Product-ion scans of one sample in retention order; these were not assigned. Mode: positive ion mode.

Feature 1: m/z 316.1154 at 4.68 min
| m/z | rel. int. |
|---|---|
| 95.090 | 32 |
| 97.037 | 45 |
| 103.048 | 58 |
| 107.066 | 29 |
| 108.069 | 34 |
| 109.101 | 27 |
| 125.035 | 26 |
| 126.055 | 32 |
| 258.114 | 26 |
| 261.096 | 27 |
| 263.217 | 27 |
| 272.147 | 46 |
| 273.046 | 33 |
| 274.042 | 59 |
| 275.056 | 29 |
| 283.092 | 27 |
| 284.090 | 100 |
| 292.012 | 31 |
| 297.129 | 76 |
| 298.149 | 31 |
| 300.163 | 27 |
| 314.096 | 30 |

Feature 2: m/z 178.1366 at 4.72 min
| m/z | rel. int. |
|---|---|
| 94.056 | 57 |
| 97.071 | 26 |
| 104.050 | 44 |
| 105.052 | 17 |
| 106.060 | 66 |
| 107.072 | 35 |
| 108.075 | 67 |
| 109.071 | 56 |
| 110.083 | 14 |
| 112.012 | 14 |
| 115.031 | 35 |
| 116.061 | 20 |
| 117.051 | 31 |
| 120.078 | 26 |
| 121.067 | 27 |
| 123.134 | 15 |
| 130.063 | 20 |
| 135.084 | 34 |
| 136.048 | 27 |
| 136.114 | 13 |
| 137.099 | 21 |
| 178.138 | 100 |

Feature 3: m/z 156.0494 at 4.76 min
| m/z | rel. int. |
|---|---|
| 99.015 | 41 |
| 99.883 | 10 |
| 112.024 | 100 |
| 113.029 | 76 |
| 113.139 | 4 |
| 114.035 | 54 |
| 115.037 | 14 |
| 126.035 | 14 |
| 130.070 | 15 |

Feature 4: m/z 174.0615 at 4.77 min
| m/z | rel. int. |
|---|---|
| 99.009 | 13 |
| 112.021 | 100 |
| 113.028 | 93 |
| 114.034 | 62 |
| 115.033 | 6 |
| 156.048 | 9 |

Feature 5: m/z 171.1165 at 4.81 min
| m/z | rel. int. |
|---|---|
| 98.088 | 25 |
| 99.009 | 7 |
| 99.094 | 7 |
| 107.049 | 9 |
| 108.107 | 7 |
| 111.061 | 6 |
| 112.021 | 100 |
| 113.030 | 63 |
| 114.041 | 32 |
| 114.837 | 6 |
| 139.040 | 7 |
| 140.034 | 5 |
| 145.075 | 7 |

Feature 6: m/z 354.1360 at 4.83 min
| m/z | rel. int. |
|---|---|
| 95.054 | 11 |
| 110.043 | 10 |
| 113.024 | 13 |
| 121.037 | 11 |
| 133.988 | 11 |
| 134.981 | 10 |
| 166.954 | 16 |
| 264.070 | 100 |
| 272.163 | 13 |
| 281.113 | 10 |
| 282.075 | 85 |
| 282.168 | 15 |
| 289.047 | 19 |
| 292.146 | 11 |
| 309.138 | 15 |
| 312.073 | 37 |
| 312.157 | 12 |
| 317.116 | 13 |
| 336.136 | 48 |
| 338.176 | 10 |
| 344.065 | 15 |
| 352.158 | 21 |

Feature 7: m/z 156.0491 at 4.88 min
| m/z | rel. int. |
|---|---|
| 99.010 | 22 |
| 112.021 | 100 |
| 112.114 | 15 |
| 113.027 | 34 |
| 114.035 | 85 |
| 115.008 | 4 |

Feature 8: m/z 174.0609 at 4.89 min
| m/z | rel. int. |
|---|---|
| 99.011 | 17 |
| 112.022 | 100 |
| 113.028 | 84 |
| 114.035 | 59 |
| 156.050 | 5 |

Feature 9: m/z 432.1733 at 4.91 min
| m/z | rel. int. |
|---|---|
| 95.062 | 7 |
| 123.076 | 68 |
| 256.124 | 9 |
| 258.048 | 8 |
| 277.073 | 7 |
| 279.158 | 9 |
| 284.107 | 8 |
| 292.084 | 7 |
| 298.052 | 8 |
| 301.052 | 7 |
| 302.107 | 94 |
| 303.109 | 34 |
| 324.098 | 8 |
| 330.106 | 9 |
| 334.061 | 8 |
| 370.148 | 7 |
| 390.204 | 7 |
| 412.207 | 14 |
| 414.170 | 19 |
| 415.240 | 10 |
| 430.180 | 25 |
| 432.173 | 100 |

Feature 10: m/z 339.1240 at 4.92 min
| m/z | rel. int. |
|---|---|
| 91.049 | 19 |
| 94.061 | 24 |
| 95.053 | 50 |
| 101.075 | 28 |
| 108.058 | 22 |
| 112.013 | 27 |
| 117.059 | 31 |
| 129.044 | 23 |
| 130.062 | 41 |
| 132.052 | 19 |
| 137.043 | 73 |
| 289.132 | 49 |
| 290.104 | 20 |
| 292.144 | 23 |
| 297.178 | 20 |
| 304.161 | 23 |
| 317.044 | 20 |
| 319.128 | 22 |
| 320.184 | 100 |
| 321.132 | 27 |
| 322.149 | 29 |
| 337.141 | 59 |

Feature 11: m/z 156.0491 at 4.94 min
| m/z | rel. int. |
|---|---|
| 112.018 | 100 |
| 113.025 | 61 |
| 114.026 | 12 |
| 114.103 | 11 |
| 132.965 | 10 |
| 138.061 | 7 |

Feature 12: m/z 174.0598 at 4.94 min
| m/z | rel. int. |
|---|---|
| 99.010 | 19 |
| 112.021 | 100 |
| 113.027 | 70 |
| 114.034 | 39 |
| 115.032 | 5 |
| 156.048 | 4 |

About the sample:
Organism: Bacillus velezensis
MS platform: micrOTOF-Q II
This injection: extract: ethyl acetate; method: C18 reverse phase, ESI positive, micrOTOF-Q II; insecticidal activity class: C; medium: A1 liquid medium; material: bacterial culture extract
Dataset: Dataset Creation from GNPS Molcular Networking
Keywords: Marine, Bacteria
Accession: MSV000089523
